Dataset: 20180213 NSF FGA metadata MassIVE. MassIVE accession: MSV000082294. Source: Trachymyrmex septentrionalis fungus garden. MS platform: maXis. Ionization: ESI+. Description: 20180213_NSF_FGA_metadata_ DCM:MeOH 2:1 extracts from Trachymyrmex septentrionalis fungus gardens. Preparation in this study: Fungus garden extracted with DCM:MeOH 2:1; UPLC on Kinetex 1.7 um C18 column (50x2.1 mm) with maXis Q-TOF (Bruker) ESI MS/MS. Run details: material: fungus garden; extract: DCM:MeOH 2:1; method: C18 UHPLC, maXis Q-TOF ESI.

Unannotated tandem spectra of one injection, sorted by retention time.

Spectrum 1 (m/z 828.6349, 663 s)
115.9633  16.7
140.0770  10.8
151.0747  8.7
213.0266  9.5
254.1440  12.2
290.2041  9.4
349.2553  10.5
391.2836  39.8
392.2743  15.9
443.3722  10.7
589.0159  8.5
717.5009  11.3
757.5604  9.1
828.6328  100.0

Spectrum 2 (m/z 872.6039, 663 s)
246.0069  41.6
337.2436  39.8
382.1772  48.1
593.2745  52.8
594.2896  54.6
595.1693  33.3
734.6163  33.3
770.0119  36.6
793.5007  37.0
804.5622  56.5
856.6958  34.7
869.6867  44.0
869.7418  100.0
870.6412  37.0

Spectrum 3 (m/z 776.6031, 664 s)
184.0779  17.6
348.2567  11.8
351.0764  9.1
361.2286  9.5
402.2787  8.8
413.2620  9.3
420.2702  14.5
423.3594  12.1
494.3951  10.7
632.5634  9.2
708.6204  100.0
709.6224  31.1
729.1578  9.2
773.5321  9.2

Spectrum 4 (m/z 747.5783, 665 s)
303.1175  4.8
416.2247  3.4
451.2107  3.5
521.2985  4.5
522.2968  3.7
523.3149  7.7
633.4255  5.8
635.4509  19.1
636.4393  16.7
637.4608  6.9
705.2407  4.1
744.1753  5.6
745.5587  52.7
747.5723  100.0

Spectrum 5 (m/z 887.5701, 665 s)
135.9885  23.8
207.1069  30.7
421.2647  23.8
533.2195  27.2
593.1347  28.4
658.5240  24.4
717.4509  30.2
733.5988  22.6
747.5615  23.2
755.5846  34.5
758.5751  30.7
825.5374  26.1
885.7015  25.2
887.5654  100.0

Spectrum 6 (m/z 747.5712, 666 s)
174.0766  1.6
366.1712  1.8
367.2069  1.5
523.3356  3.2
524.3281  1.8
525.3479  1.9
633.4234  1.8
635.4551  19.9
636.4524  7.7
637.4670  2.5
660.2721  1.6
745.4606  1.6
745.5602  6.2
747.5717  100.0

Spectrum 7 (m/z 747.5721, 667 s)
99.0440  1.8
164.9246  2.1
505.3240  1.8
522.3060  1.9
523.3303  2.3
525.3864  1.8
633.4418  3.0
635.4466  8.9
636.4473  9.3
637.4497  2.2
725.8182  2.1
744.4858  3.2
745.5573  9.9
747.5745  100.0

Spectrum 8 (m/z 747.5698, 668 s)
125.0583  4.9
184.0740  4.8
243.0815  3.8
505.3192  4.3
521.3111  14.9
522.3203  5.5
523.3207  6.7
524.3364  4.2
633.4327  11.6
634.4315  8.2
635.4556  17.0
636.4748  3.9
745.5612  37.2
747.5699  100.0

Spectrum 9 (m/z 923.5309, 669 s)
358.1072  11.9
486.3597  12.3
551.2039  12.9
552.2045  16.7
569.2083  17.1
569.2507  10.3
586.1964  9.8
645.2354  100.0
646.2365  26.6
859.6672  10.4
920.7371  15.5
921.6045  10.2
921.7381  9.8
923.5447  46.1

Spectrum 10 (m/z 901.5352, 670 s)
300.0226  19.4
432.3148  12.7
481.0286  13.0
545.2072  27.2
569.0413  10.8
573.2087  15.4
605.2378  100.0
606.2393  57.9
607.2357  20.9
623.2510  22.0
624.2638  24.4
625.2408  18.0
633.5449  10.8
685.5369  11.0

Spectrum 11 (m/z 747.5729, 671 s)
209.0949  3.1
333.2090  4.1
502.6655  3.5
521.3087  10.7
522.3398  4.0
523.3340  4.0
633.4331  12.6
634.4667  2.9
635.4502  27.9
635.5355  5.8
636.4585  7.8
726.5062  4.0
745.5632  39.5
747.5745  100.0

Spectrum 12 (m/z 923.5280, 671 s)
533.2526  6.2
551.2083  26.7
569.3218  8.1
592.2797  7.7
601.2458  12.9
602.2344  10.2
627.1990  8.4
645.2275  100.0
646.2314  19.6
647.2418  14.9
703.0396  6.4
867.7127  6.6
921.6415  6.4
923.5300  52.5

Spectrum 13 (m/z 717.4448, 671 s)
115.9635  10.2
203.1815  12.2
347.0143  14.2
437.2975  10.4
438.2073  18.6
459.0077  12.2
462.2282  10.6
463.2005  11.5
504.1420  12.5
528.3594  13.8
651.5690  12.4
715.5204  17.6
715.6727  12.9
717.4476  100.0

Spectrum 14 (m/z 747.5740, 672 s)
351.2103  3.2
409.1967  2.8
451.3571  2.8
505.3061  2.8
521.2986  5.1
523.3234  6.4
633.4402  17.9
634.4489  3.3
635.4439  16.8
636.4468  4.1
637.4537  2.9
745.1464  2.7
745.5612  45.1
747.5682  100.0

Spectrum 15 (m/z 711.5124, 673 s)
167.9949  15.0
317.1989  22.1
327.2276  23.0
404.3380  17.8
480.2837  16.0
495.2723  13.7
612.4998  11.2
623.3394  11.1
631.2518  13.5
643.5235  100.0
644.5353  29.4
645.5190  23.5
647.5478  22.6
671.6201  12.8

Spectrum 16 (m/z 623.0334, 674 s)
287.9520  19.0
295.9330  11.9
332.9335  15.3
351.9655  15.3
352.9401  12.3
393.9732  17.7
413.9762  39.0
455.9894  33.8
475.9876  24.3
477.9825  27.2
540.0101  100.0
540.9990  12.3
558.0426  21.0
623.0359  72.9

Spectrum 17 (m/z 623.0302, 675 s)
261.1302  18.6
331.0166  15.4
352.9553  21.7
391.9850  15.2
393.9738  47.7
413.9862  15.5
415.9666  20.4
455.9963  30.3
475.9939  33.7
477.9943  19.2
540.0103  96.8
541.0020  26.6
558.0228  30.5
623.0267  100.0

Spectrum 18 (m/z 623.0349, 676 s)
125.9922  13.8
204.9708  19.6
331.9622  15.1
393.9792  22.4
413.9837  16.3
455.9891  31.1
457.9849  17.0
475.9967  26.0
477.9896  36.6
540.0106  70.5
558.0127  23.5
574.3668  14.1
621.4370  18.0
623.0300  100.0

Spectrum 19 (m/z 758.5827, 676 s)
184.0660  15.0
185.0785  7.3
191.0279  8.4
334.2177  8.0
553.4128  8.9
575.4136  13.0
606.4354  7.4
690.5947  100.0
691.5930  46.1
692.6075  10.2
735.5203  7.1
756.4498  7.7
756.5916  9.8
757.0311  11.7

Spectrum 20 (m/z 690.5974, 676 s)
123.1103  12.2
173.0743  17.3
223.0901  18.8
339.1070  12.2
416.2679  13.1
434.3140  11.7
488.1856  11.5
609.9647  11.7
643.4400  11.9
653.4704  11.7
687.5835  15.7
688.4969  12.6
688.5579  11.7
690.5972  100.0

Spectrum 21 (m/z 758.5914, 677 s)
119.0847  7.8
184.0769  7.8
325.2024  12.5
575.4315  13.4
597.4650  8.7
601.4892  10.3
690.6000  100.0
691.5958  44.2
692.6024  14.5
755.5834  20.4
756.4813  13.0
756.5800  7.8
756.6046  7.8
756.9928  10.7

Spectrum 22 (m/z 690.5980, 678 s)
164.1555  20.8
184.0778  17.7
239.2346  14.0
267.1171  14.8
313.2739  19.4
372.9785  21.6
387.1826  11.1
397.3897  23.7
463.3730  14.4
560.4743  13.0
613.1981  17.9
616.8965  14.8
687.6675  12.2
690.5916  100.0

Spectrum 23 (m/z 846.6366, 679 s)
280.1390  10.3
333.1462  8.4
360.9498  11.5
421.3008  7.9
478.2084  7.9
564.3667  9.7
672.6171  8.2
708.0134  9.4
730.3613  10.3
735.5423  15.1
843.5761  11.2
844.0444  8.7
844.5486  12.4
846.6466  100.0

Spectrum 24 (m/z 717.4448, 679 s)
142.9465  21.1
213.1626  13.6
238.0833  16.2
249.1115  16.0
267.2272  16.5
423.3315  13.9
461.2144  32.0
472.9804  15.7
578.3806  13.9
591.4783  21.1
597.4896  13.7
598.4751  16.2
714.5797  19.0
717.4401  100.0

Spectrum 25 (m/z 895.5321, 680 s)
200.0703  8.1
211.0618  12.0
319.2262  7.4
331.1233  12.2
540.2394  12.9
541.2159  100.0
542.2286  45.5
617.2339  54.1
618.2376  6.8
637.1480  7.5
728.6172  8.4
753.5201  6.9
804.3375  7.9
895.5420  23.5

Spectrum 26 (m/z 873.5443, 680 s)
170.0981  25.5
276.0258  15.0
294.0047  17.1
313.1981  17.3
422.3022  14.2
459.1844  15.2
465.2253  14.6
533.2573  25.7
536.2461  23.5
560.2652  14.4
594.2606  39.9
595.2564  100.0
771.5329  14.6
873.5534  76.9

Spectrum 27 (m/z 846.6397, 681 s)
208.0074  12.3
279.0444  8.2
317.2029  9.3
502.3774  9.1
513.1978  9.2
571.4368  10.4
734.4803  15.8
734.5334  11.3
735.5328  13.6
736.4922  8.2
736.5253  8.7
775.5195  11.5
826.7093  10.4
846.6393  100.0

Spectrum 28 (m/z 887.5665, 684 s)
119.9544  11.4
220.1048  11.9
426.3690  11.6
531.2166  11.1
548.2392  12.5
591.2677  19.9
609.2791  34.0
743.5898  13.8
797.6232  13.8
804.4717  9.8
868.7051  14.4
885.4609  14.4
885.5393  11.8
887.5637  100.0

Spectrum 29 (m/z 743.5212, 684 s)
147.1200  17.5
192.0084  13.5
195.1006  12.9
319.2311  11.0
349.2003  12.0
445.3629  10.5
463.3390  12.0
605.3686  12.9
633.4233  12.4
678.5233  11.6
678.6012  100.0
679.6071  20.5
741.6028  10.2
743.5113  65.0

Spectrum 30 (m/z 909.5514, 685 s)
539.2716  11.0
553.2208  100.0
554.2310  34.4
555.2352  12.5
556.2291  17.5
574.4072  8.4
597.1997  12.9
629.2327  39.3
630.2322  22.9
631.2463  9.9
838.5987  10.9
872.5811  8.4
907.5406  25.6
909.5620  29.7

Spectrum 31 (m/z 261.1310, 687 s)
120.0815  15.1
124.0884  7.6
164.1099  7.3
181.0752  8.1
208.8998  13.2
217.1719  7.8
232.0992  8.0
261.1291  100.0

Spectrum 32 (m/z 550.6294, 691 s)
115.9587  10.6
115.9925  10.4
117.9519  8.1
268.9926  5.9
329.1693  11.1
355.0658  4.0
457.2986  5.3
465.9343  6.7
509.0349  15.5
520.4661  11.7
548.2981  6.7
548.4211  3.5
550.6281  100.0

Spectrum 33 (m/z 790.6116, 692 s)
142.9527  4.0
184.0725  8.0
308.1979  2.9
384.2177  3.0
420.2677  14.2
421.2675  6.9
719.8019  3.5
722.6252  100.0
722.7272  4.6
723.5527  3.3
723.6279  35.5
724.6377  12.9
744.5944  3.2
787.6519  3.4

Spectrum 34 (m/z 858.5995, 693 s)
280.1237  10.1
283.0224  17.2
513.3446  7.4
583.2428  9.4
587.5428  8.9
588.5388  10.4
601.5605  7.4
675.4527  8.4
678.5804  7.0
722.6299  100.0
723.6248  51.3
724.6309  27.8
743.5649  8.9
854.6082  10.1

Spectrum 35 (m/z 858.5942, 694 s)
230.1152  10.5
239.2440  10.1
420.2741  12.6
520.3879  8.2
539.2621  7.4
599.5098  11.5
722.6257  100.0
723.6321  70.8
724.6326  18.7
736.0298  8.8
790.5848  8.0
832.6971  7.1
854.3958  7.5
856.1959  6.4

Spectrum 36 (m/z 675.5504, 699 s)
253.1387  16.3
310.3067  14.7
429.3130  17.5
471.3229  11.8
515.5196  23.4
543.5406  12.2
592.5114  11.8
601.4729  18.5
607.2352  14.3
655.6252  10.8
672.4444  12.8
672.6448  11.6
673.5176  22.2
675.5473  100.0

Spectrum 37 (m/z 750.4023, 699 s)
117.9606  6.7
219.1713  6.6
454.2390  6.2
709.2884  7.5
709.3773  100.0
710.3832  59.5
710.8146  6.2
711.3072  9.2
711.3661  48.8
712.3773  9.9
712.4108  9.6
713.3936  7.2
726.2175  6.0
747.5781  7.5

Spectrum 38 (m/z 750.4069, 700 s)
198.0190  6.3
353.2397  11.3
589.4608  7.0
679.5850  7.6
681.2751  7.8
693.3458  7.5
695.3483  8.8
709.2834  7.5
709.3766  100.0
709.4572  8.4
710.3801  28.2
711.2994  7.7
711.3810  74.6
712.3752  28.9

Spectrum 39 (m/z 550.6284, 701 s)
117.9610  17.7
187.0942  10.1
207.1600  14.4
303.1345  9.6
336.2337  10.8
383.2578  4.8
428.9790  10.4
492.9759  7.5
533.1194  10.1
547.5072  6.0
548.5269  15.6
548.6016  12.0
550.6261  100.0

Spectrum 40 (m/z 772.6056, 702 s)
106.9684  20.7
123.1148  17.2
149.0398  16.8
184.0773  27.8
195.0045  40.1
221.0816  15.5
335.2245  14.2
399.9744  17.0
579.5242  14.2
704.6188  100.0
705.6151  44.0
706.6142  24.3
769.5878  46.1
770.5920  43.3

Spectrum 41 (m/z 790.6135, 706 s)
158.9676  9.5
205.0025  8.6
247.9655  11.6
277.1860  7.6
286.1558  8.6
420.2243  8.1
420.2705  14.2
575.4839  8.4
722.6239  100.0
723.6300  34.6
724.6313  7.1
788.5898  7.9
788.6506  14.4
788.9018  8.2

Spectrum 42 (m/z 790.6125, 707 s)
184.0783  15.4
335.2256  10.9
398.2885  11.3
420.2660  16.0
461.3472  13.3
505.3867  17.7
593.4869  11.3
704.6010  13.9
722.5411  10.4
722.6261  100.0
723.6432  16.9
756.4911  10.7
786.5908  11.2
787.6917  13.1

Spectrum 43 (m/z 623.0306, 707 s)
331.9548  14.2
351.9602  15.6
351.9871  13.2
393.9759  15.6
394.9525  19.6
413.9747  17.7
455.9887  13.4
475.9916  28.0
477.9869  25.9
479.0078  14.0
496.0070  14.0
540.0105  100.0
621.3921  14.2
623.0339  92.0

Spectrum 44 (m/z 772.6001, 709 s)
109.1116  3.1
184.0763  4.7
195.0048  7.3
223.0235  3.2
225.2052  3.3
259.2072  3.1
454.3623  3.1
704.6168  100.0
705.6222  51.5
706.6406  10.1
707.6174  4.0
723.4717  2.4
727.6218  3.0
770.3537  2.7

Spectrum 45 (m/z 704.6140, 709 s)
155.0086  45.6
254.2798  47.6
300.1456  38.1
319.2369  63.9
405.3260  76.9
466.3629  37.4
526.4282  42.8
622.0421  72.8
637.5117  36.7
665.5560  36.7
685.7673  34.0
700.5224  100.0
701.5586  61.2
702.7013  33.3

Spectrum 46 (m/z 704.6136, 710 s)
142.9408  8.5
236.0602  7.0
250.0495  12.6
254.3072  6.5
307.1293  11.1
312.1599  9.0
361.0276  12.0
541.3790  10.0
566.9783  7.2
597.0240  9.8
622.0203  6.5
696.9724  10.5
701.6880  6.7
704.6161  100.0

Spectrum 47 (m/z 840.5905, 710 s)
231.1322  6.8
244.0874  6.8
300.1221  7.6
444.2654  8.1
492.2367  10.3
562.2228  6.8
571.9937  11.2
622.4083  6.8
636.5046  8.6
674.3976  7.4
701.7660  7.6
704.6107  100.0
705.6190  33.0
706.6237  10.0

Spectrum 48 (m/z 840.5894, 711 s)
175.1495  10.9
348.2608  5.7
469.0100  7.2
537.9915  7.3
540.3262  7.2
653.5875  6.2
675.5731  5.8
685.3071  6.0
704.6235  100.0
705.3389  8.4
705.6345  34.3
706.5840  7.6
706.6287  7.1
757.4238  8.1

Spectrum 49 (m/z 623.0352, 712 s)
274.9340  17.1
290.9276  11.3
353.9585  13.9
365.0137  10.1
393.9717  16.0
413.9733  13.1
414.0059  16.6
455.9814  9.9
477.9912  25.6
540.0002  83.7
558.0181  15.2
559.0355  12.0
620.6132  10.8
623.0287  100.0

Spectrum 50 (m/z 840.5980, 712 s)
159.0935  19.2
186.9266  15.2
571.4383  15.0
583.4764  12.7
654.3871  11.4
661.2223  17.3
669.5975  16.5
703.5840  12.4
704.6219  100.0
705.6185  30.6
821.0588  11.2
837.3017  27.8
837.6839  12.4
838.5521  12.5

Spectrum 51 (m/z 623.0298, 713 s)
269.9428  32.8
269.9984  15.8
286.9287  17.6
333.9563  27.9
351.9627  50.6
371.9565  23.7
413.9769  33.4
415.9763  30.1
455.9960  37.2
477.9872  58.3
540.0097  100.0
558.0275  53.5
560.0327  17.1
623.0286  90.6

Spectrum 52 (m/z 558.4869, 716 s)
146.0591  37.1
147.0624  7.8
153.0957  12.7
164.0687  13.5
178.0872  100.0
208.9699  10.5
210.1473  9.5
218.9946  10.9
240.9992  8.4
322.9664  9.2
400.2406  7.0
409.2824  10.6
556.3791  6.0
556.5076  11.4

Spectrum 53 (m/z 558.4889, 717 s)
115.9664  6.2
116.9625  7.9
146.0609  56.6
147.0643  9.0
149.0248  9.8
149.1366  10.0
152.0773  6.5
172.1151  6.5
178.0852  100.0
179.0728  27.1
181.0751  9.5
294.0671  7.6
507.3518  9.5
525.8322  6.7

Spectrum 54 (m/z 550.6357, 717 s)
95.0837  12.7
117.9624  17.3
205.0224  16.0
265.0838  15.2
284.0322  20.3
296.3349  20.7
363.2942  18.6
387.2641  17.3
416.3157  14.3
493.9896  14.1
519.5306  13.1
531.4879  11.0
547.4904  15.8
550.6342  100.0

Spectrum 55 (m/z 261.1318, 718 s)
159.1099  69.6
163.0741  59.8
193.8786  100.0
210.8753  67.7
259.1914  93.2

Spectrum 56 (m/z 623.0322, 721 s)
254.9333  15.7
271.1438  15.4
349.9710  22.0
351.9577  21.8
353.9601  13.6
413.9772  16.9
415.9770  23.0
455.9789  16.1
457.9661  15.1
477.9923  42.8
540.0039  98.7
558.0382  22.7
559.0084  18.3
623.0352  100.0

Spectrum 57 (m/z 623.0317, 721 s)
331.9524  23.5
340.3599  17.2
351.9546  23.0
393.9796  43.6
413.9843  20.9
455.9739  16.8
456.0058  21.4
477.9920  22.4
539.9996  84.5
558.0257  17.9
619.3728  19.3
619.7885  15.4
620.3727  16.6
623.0297  100.0

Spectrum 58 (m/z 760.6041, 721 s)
120.9632  10.6
179.1374  7.7
184.0714  20.8
207.1060  9.1
223.1439  8.2
321.2701  7.9
434.3080  8.7
557.2086  10.2
621.4951  8.5
692.6145  100.0
693.6370  38.9
757.3853  9.1
758.6335  12.3
760.6112  12.0

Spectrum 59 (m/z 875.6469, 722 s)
217.1053  66.9
274.0406  62.5
300.0176  94.9
301.0125  55.2
337.2725  49.2
388.2595  50.0
477.3561  77.9
637.4213  49.2
695.4265  53.0
715.5810  49.2
763.5298  66.2
809.5663  49.2
873.0876  58.1
873.5789  100.0

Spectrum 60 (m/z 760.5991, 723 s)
184.0723  20.5
194.9933  7.1
347.2659  6.1
351.2196  5.0
477.0353  5.4
567.7160  5.2
622.4829  10.1
637.2739  4.9
690.5733  6.2
692.6205  100.0
693.6221  43.5
704.6187  7.6
705.6227  6.2
757.7133  8.9

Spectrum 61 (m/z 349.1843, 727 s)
118.9800  2.4
190.0621  1.9
229.1507  2.6
252.1295  5.3
346.4100  2.2
347.1663  10.0
347.3622  5.7
349.1830  100.0

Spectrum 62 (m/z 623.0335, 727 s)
307.9586  10.2
331.9595  18.6
393.9660  10.5
413.9824  16.1
415.9825  10.9
455.9919  19.4
475.9994  30.1
477.9903  24.1
478.9971  10.0
540.0095  100.0
541.0224  16.3
558.0224  27.1
621.4174  8.9
623.0355  89.8

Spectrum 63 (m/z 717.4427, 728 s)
109.1009  21.3
120.9664  29.5
124.9407  33.4
195.0088  18.6
437.2166  30.0
438.2030  21.6
461.2007  84.2
486.8531  18.0
619.4738  23.7
620.4758  16.1
621.4992  17.3
715.4718  15.1
715.6290  25.5
717.4502  100.0

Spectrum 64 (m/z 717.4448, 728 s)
175.1481  7.3
277.2112  7.4
307.2852  9.3
437.2051  38.7
439.2330  8.1
455.2553  8.4
461.2051  31.5
462.2006  15.9
574.4849  8.2
575.4961  9.3
613.9882  7.4
621.4832  18.8
715.5637  11.9
717.4387  100.0

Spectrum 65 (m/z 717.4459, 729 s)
142.9209  35.5
142.9446  52.4
198.9988  33.7
235.0849  33.7
245.0711  37.7
263.2397  46.9
312.0309  32.6
437.2220  85.0
461.2070  100.0
573.4812  66.3
575.5084  36.3
576.5048  42.5
599.5151  46.2
662.6105  66.3

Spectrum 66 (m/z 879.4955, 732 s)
180.0665  2.3
283.0170  24.1
286.9494  2.4
286.9915  100.0
287.9951  6.5
291.2686  2.4
305.0000  9.2
343.2553  2.5
461.1944  2.7
575.4999  5.7
600.2706  2.8
601.2567  3.0
623.2633  3.7
879.4975  70.4

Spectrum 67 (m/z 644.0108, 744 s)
110.0705  52.3
192.8596  38.9
220.9056  36.8
238.8348  51.8
244.8293  60.6
260.8431  39.9
394.8138  44.1
423.9405  57.0
434.7682  37.8
462.7324  36.3
500.6057  52.3
522.0156  43.5
556.0479  42.0
602.0233  100.0

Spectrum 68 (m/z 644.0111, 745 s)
142.9788  7.8
231.8730  7.3
244.8864  7.6
357.2804  8.4
384.1978  7.6
389.7675  7.5
390.1395  7.7
405.0090  7.5
455.9948  9.9
460.7057  9.0
484.1988  7.8
492.3042  7.6
636.8502  9.7
644.0164  100.0

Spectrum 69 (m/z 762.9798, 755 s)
230.8942  11.7
457.9942  11.0
530.2437  10.0
540.0027  19.8
602.0255  75.3
677.9611  100.0
678.9666  23.7
695.9810  56.4
705.9814  11.3
721.9497  78.5
722.9484  26.1
723.9164  16.1
739.9473  13.9
740.9572  12.4

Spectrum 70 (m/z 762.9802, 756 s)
444.7355  13.7
539.9948  19.3
581.9997  18.8
602.0262  49.9
615.0932  13.7
622.0521  15.5
655.9724  13.6
677.9652  99.1
678.9624  50.5
695.9814  78.8
696.9985  19.0
721.9588  100.0
722.9898  17.2
739.9635  36.9

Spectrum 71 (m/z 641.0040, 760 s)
336.8051  16.3
374.7740  19.5
453.1594  34.3
458.8199  27.2
488.0915  22.1
494.8617  19.9
508.1407  22.9
532.7393  17.8
540.0244  25.3
553.6970  29.2
558.0593  20.7
599.9357  16.3
601.8867  19.0
602.0148  100.0

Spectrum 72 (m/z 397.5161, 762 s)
115.9581  100.0
133.9688  29.5
177.9755  7.9
277.9694  10.5
295.9742  7.6
298.9662  12.8
298.9906  7.7
305.9849  10.2
307.9791  22.5
316.9809  8.7
318.7865  8.5
318.9808  10.3
328.9878  8.0
393.9696  12.6

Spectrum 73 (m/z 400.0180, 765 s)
115.9605  100.0
116.9753  17.5
133.9690  31.9
168.0056  17.1
247.9341  25.5
290.9295  16.8
311.9563  12.2
336.9539  11.2
355.9610  12.9
356.9606  12.9
373.9626  25.7
393.9734  12.5
394.9598  12.5
397.9627  12.8

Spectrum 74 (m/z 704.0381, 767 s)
339.8745  11.4
360.8427  10.9
388.7901  14.4
512.8375  16.2
518.6909  13.9
539.9976  12.3
541.7806  13.4
603.0413  11.4
643.9370  11.6
644.0067  100.0
645.0191  29.4
646.0444  11.4
685.9845  14.7
697.9902  19.8

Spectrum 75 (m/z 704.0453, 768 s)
202.0381  9.5
212.9952  17.5
264.9130  10.6
269.9261  14.7
540.0344  12.0
555.8666  13.5
581.9832  11.5
622.0408  20.4
637.5685  14.1
644.0126  100.0
644.9984  34.2
659.9774  12.3
685.9829  9.4
697.9478  9.3

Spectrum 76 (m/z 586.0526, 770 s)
164.9685  12.0
274.9415  12.2
393.9740  12.7
405.8625  12.5
417.7964  17.0
422.8174  12.0
438.0157  15.2
446.9218  12.0
459.1593  14.3
520.0075  13.0
539.9944  14.0
558.0169  100.0
559.0266  27.2
560.0181  14.0

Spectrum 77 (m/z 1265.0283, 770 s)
386.1657  5.1
413.2736  7.6
567.6876  8.8
569.2841  6.5
622.0282  25.9
644.0114  100.0
645.0054  22.8
680.0266  8.5
705.9813  7.6
715.9641  5.5
763.7045  7.0
807.0561  5.3
881.1428  6.0
1174.1954  8.1

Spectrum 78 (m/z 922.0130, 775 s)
105.0348  72.8
228.9630  45.7
301.1420  93.4
350.8591  40.4
446.8225  60.2
540.8127  53.7
566.0542  39.1
570.5206  47.7
602.0320  37.7
622.0239  96.7
622.0658  53.0
697.9967  49.7
711.8898  47.0
711.9296  100.0

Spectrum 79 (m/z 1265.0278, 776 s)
567.0771  7.8
603.3164  10.2
622.0115  40.4
623.0530  12.4
643.8448  9.8
644.0098  100.0
645.0269  24.3
729.9164  13.1
828.4100  9.2
843.2460  7.8
859.9208  8.7
866.4003  11.1
990.6107  9.0
1220.9592  8.6

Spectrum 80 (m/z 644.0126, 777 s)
197.0039  15.0
221.0017  14.1
248.9747  13.2
290.9907  15.0
480.8462  15.7
502.7725  14.1
517.9970  12.9
519.0188  11.7
532.7969  15.3
582.0103  18.3
602.0128  30.2
619.9446  11.8
640.9817  24.4
644.0110  100.0

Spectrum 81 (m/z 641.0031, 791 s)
212.9169  13.0
290.9314  13.7
309.9812  22.9
314.2023  15.2
318.9944  27.3
338.9939  17.9
441.1143  15.5
512.7375  14.1
518.0239  14.4
536.7651  18.4
601.8561  17.5
602.0306  100.0
602.0858  13.0
603.0381  27.3

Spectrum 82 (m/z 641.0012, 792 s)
318.9994  23.6
420.5054  25.4
435.9867  19.0
447.8260  18.0
517.9919  22.2
582.0679  20.4
602.0336  100.0
602.1606  20.7
602.9842  15.8
603.0406  14.0
606.6584  14.0
619.9324  26.3
622.1467  18.0
624.7325  14.3

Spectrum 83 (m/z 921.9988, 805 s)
193.0802  15.3
300.9662  11.1
477.9868  15.3
488.5731  22.0
547.7444  9.6
622.0106  15.9
643.9614  12.4
647.8194  11.1
678.0715  11.8
691.8964  17.0
705.9711  9.2
729.9370  9.2
825.5264  10.3
921.9982  100.0

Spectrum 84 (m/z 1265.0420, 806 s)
552.6425  13.7
584.0951  12.5
610.6431  18.8
618.7029  10.3
620.6498  9.8
622.0393  9.6
643.9219  9.6
644.0037  100.0
645.0170  27.6
645.6917  18.3
664.2284  9.8
704.8986  14.2
850.7028  9.6
867.0197  12.3

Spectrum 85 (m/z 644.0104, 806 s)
204.9977  13.6
207.9574  14.6
285.1366  11.8
304.8997  15.3
309.9534  10.3
366.8874  10.8
395.0524  10.9
455.9746  10.4
538.0231  18.3
602.0226  48.9
603.0063  16.8
639.9806  15.5
641.5208  14.6
644.0054  100.0

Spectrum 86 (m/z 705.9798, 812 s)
184.9535  15.1
414.7571  10.6
451.1578  9.8
521.2188  9.1
582.0521  9.0
602.0204  46.8
621.1036  9.3
622.0497  23.3
628.7650  11.7
631.3003  9.9
639.9736  9.1
644.0123  100.0
645.0159  10.9
705.9755  48.8

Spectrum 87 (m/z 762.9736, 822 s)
140.0692  14.4
331.0548  12.2
395.9639  14.3
540.0213  17.5
564.0578  24.6
602.0212  31.9
643.9618  11.9
677.9539  100.0
695.9369  26.5
705.9834  21.3
721.9397  28.1
722.9466  26.7
739.9468  14.1
743.9233  12.7

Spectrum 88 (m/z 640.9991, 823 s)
212.9133  19.8
228.0890  18.9
247.9762  22.6
326.9797  20.3
374.0408  19.3
392.9391  18.6
540.0057  24.3
541.0281  22.4
582.0080  21.5
601.9630  26.9
602.0433  100.0
603.0429  20.5
604.0572  22.9
637.9922  21.9

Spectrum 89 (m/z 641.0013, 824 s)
127.9833  14.3
140.0625  17.8
303.0934  28.4
319.2520  15.6
373.9783  15.6
396.8528  13.8
455.9831  13.8
480.9599  14.3
540.0195  30.9
601.9672  43.7
602.0192  95.5
602.0574  100.0
604.0057  14.8
619.9526  13.6

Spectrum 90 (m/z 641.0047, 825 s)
246.9379  9.0
289.9752  8.9
300.0041  12.6
477.9824  9.9
489.0060  11.1
518.0073  20.8
540.0094  20.3
545.6187  10.0
582.0577  10.4
601.9312  11.1
602.0305  100.0
603.0016  10.9
603.0392  14.0
630.9671  9.9
